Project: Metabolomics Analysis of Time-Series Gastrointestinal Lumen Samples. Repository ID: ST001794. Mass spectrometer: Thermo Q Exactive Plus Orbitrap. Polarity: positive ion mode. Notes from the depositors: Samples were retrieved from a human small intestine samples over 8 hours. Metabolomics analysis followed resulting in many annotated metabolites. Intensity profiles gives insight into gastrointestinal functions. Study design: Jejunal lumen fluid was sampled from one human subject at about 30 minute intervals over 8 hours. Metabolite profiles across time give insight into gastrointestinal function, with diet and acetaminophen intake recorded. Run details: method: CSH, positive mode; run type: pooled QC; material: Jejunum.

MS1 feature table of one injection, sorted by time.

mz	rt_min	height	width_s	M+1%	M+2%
768.593	5.43	3.2e5	3	44	-
786.595	5.43	2.7e5	4	27	-
225.210	5.43	2.5e5	12	-	-
606.512	5.43	2.3e5	3	39	-
611.467	5.43	2.2e5	3	-	-
140.069	5.43	2.0e5	4	-	-
217.106	5.43	1.4e5	9	-	-
812.611	5.43	1.3e5	3	-	-
196.162	5.43	1.3e5	21	-	-
346.882	5.43	1.3e5	9	-	-
656.528	5.43	1.3e5	2	-	-
211.194	5.43	1.3e5	5	-	-
279.160	5.44	2.7e5	41	-	-
158.965	5.44	2.5e5	18	-	-
882.610	5.44	2.5e5	3	-	-
294.940	5.44	2.3e5	19	-	-
540.891	5.44	2.1e5	18	-	-
794.609	5.44	2.0e5	3	-	-
356.911	5.45	2.8e5	18	-	-
530.863	5.45	1.5e5	9	-	-
198.196	5.45	1.4e5	5	-	-
398.899	5.45	1.4e5	7	-	-
214.957	5.45	1.4e5	5	-	-
731.609	5.45	8.2e5	3	49	15
362.928	5.45	4.6e5	18	-	-
698.575	5.45	4.6e5	3	50	19
338.343	5.45	4.0e5	39	21	-
416.317	5.45	3.1e5	3	-	-
811.608	5.45	3.0e5	9	-	-
774.594	5.45	1.7e5	3	-	-
399.392	5.45	1.7e5	4	-	-
410.858	5.45	1.3e5	3	-	-
676.554	5.46	5.6e5	4	51	-
214.075	5.46	5.3e5	59	-	-
534.875	5.46	1.7e5	12	-	-
694.499	5.46	1.7e5	3	-	-
218.921	5.46	1.6e5	17	-	-
607.393	5.46	1.6e5	3	-	-
708.514	5.46	1.5e5	3	-	-
860.663	5.46	1.2e5	2	-	-
288.923	5.47	5.2e5	19	-	-
652.451	5.47	1.5e5	3	-	-
472.904	5.48	2.8e5	16	-	-
466.887	5.48	1.6e5	17	-	-
320.257	5.49	2.9e5	19	-	-
214.064	5.49	1.7e5	7	-	-
520.438	5.49	1.6e5	4	-	-
214.030	5.50	4.1e5	2	-	-
158.035	5.51	1.4e5	11	-	-
214.117	5.51	1.3e5	11	-	-
999.478	5.51	1.3e5	2	-	-
192.139	5.52	2.5e5	24	-	-
341.318	5.52	2.4e5	15	-	-
931.491	5.52	2.1e5	3	63	-
450.360	5.52	1.8e5	7	-	-
853.474	5.52	1.5e5	2	-	-
180.103	5.52	1.3e5	7	-	-
158.191	5.52	1.2e5	3	-	-
834.605	5.53	4.7e5	6	52	-
863.504	5.53	3.8e5	7	-	-
756.555	5.53	2.8e5	5	71	-
241.175	5.53	2.3e5	13	-	-
1568.039	5.53	1.7e5	4	99	-
606.512	5.53	1.6e5	3	-	-
1181.780	5.53	1.2e5	4	142	-
799.612	5.53	1.2e5	2	-	-
464.375	5.53	7.5e5	31	37	-
343.333	5.53	3.1e5	14	24	-
480.397	5.53	2.2e5	26	-	-
759.576	5.53	1.3e5	5	-	-
660.559	5.54	7.8e5	4	46	-
131.163	5.54	6.9e5	12	-	-
188.055	5.54	3.0e5	55	-	-
359.328	5.54	2.4e5	6	-	-
494.413	5.54	2.3e5	11	-	-
718.596	5.54	2.1e5	4	-	-
423.400	5.54	2.0e5	3	-	-
144.175	5.54	1.8e5	4	-	-
824.641	5.54	1.5e5	2	-	-
297.263	5.54	1.5e5	4	-	-
236.169	5.55	6.1e5	5	-	-
852.673	5.55	5.4e5	4	59	10
838.657	5.55	5.2e5	5	65	21
1524.077	5.55	3.9e5	3	103	41
475.416	5.55	3.1e5	4	-	-
144.881	5.55	2.4e5	4	-	-
192.139	5.55	2.3e5	29	-	-
1519.124	5.55	2.0e5	2	60	27
327.291	5.55	1.9e5	5	-	-
1546.058	5.55	1.5e5	3	137	-
144.885	5.55	1.5e5	4	-	-
795.588	5.55	1.4e5	3	-	-
1192.808	5.55	1.3e5	3	-	-
520.474	5.56	6.6e5	4	39	-
214.106	5.56	4.4e5	14	-	-
180.160	5.56	1.6e5	5	-	-
294.244	5.56	1.6e5	12	-	-
659.538	5.56	1.5e5	3	-	-
789.501	5.56	1.4e5	4	-	-
419.353	5.56	1.4e5	3	-	-
